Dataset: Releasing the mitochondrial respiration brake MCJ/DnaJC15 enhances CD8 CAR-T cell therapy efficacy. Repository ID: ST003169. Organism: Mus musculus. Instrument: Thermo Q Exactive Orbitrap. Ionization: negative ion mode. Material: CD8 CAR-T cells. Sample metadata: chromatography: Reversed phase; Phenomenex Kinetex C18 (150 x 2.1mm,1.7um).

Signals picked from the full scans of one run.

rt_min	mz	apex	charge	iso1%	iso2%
2.00	371.171	2.2e5	-	-	-
2.00	704.378	1.9e5	-	-	-
2.00	554.346	1.4e5	-	-	-
2.00	391.234	1.3e5	-	-	-
2.00	695.433	1.3e5	-	-	-
2.00	321.211	3.2e5	-	-	-
2.00	704.415	3.1e5	-	-	-
2.00	447.224	2.3e5	-	-	-
2.00	373.223	2.2e5	-	-	-
2.00	558.333	2.2e5	-	-	-
2.00	478.294	2.1e5	-	-	-
2.00	732.409	1.7e5	-	-	-
2.00	644.337	1.5e5	-	-	-
2.00	709.413	1.3e5	-	-	-
2.00	753.383	1.2e5	-	-	-
2.00	517.266	9.9e4	-	-	-
2.00	371.226	9.0e4	-	-	-
2.01	417.213	5.7e5	1	27	-
2.01	694.394	4.1e5	-	-	-
2.01	469.283	2.1e5	-	-	-
2.01	165.056	1.8e5	-	-	-
2.01	699.361	1.3e5	-	-	-
2.01	622.336	3.0e5	1	34	-
2.01	609.324	1.9e5	-	-	-
2.01	730.430	1.6e5	-	-	-
2.01	463.255	1.2e5	-	-	-
2.01	251.129	1.1e5	-	-	-
2.01	744.410	9.7e4	-	-	-
2.01	601.323	5.9e5	1	31	-
2.01	744.446	5.3e5	-	-	-
2.01	325.202	2.9e5	-	-	-
2.01	473.284	2.9e5	-	-	-
2.01	543.445	1.5e5	-	-	-
2.01	375.257	1.5e5	-	-	-
2.01	415.270	1.3e5	-	-	-
2.01	809.516	1.3e5	-	-	-
2.01	710.389	1.2e5	-	-	-
2.02	639.371	5.2e5	-	-	-
2.02	287.186	4.7e5	-	-	-
2.02	678.399	3.9e5	-	-	-
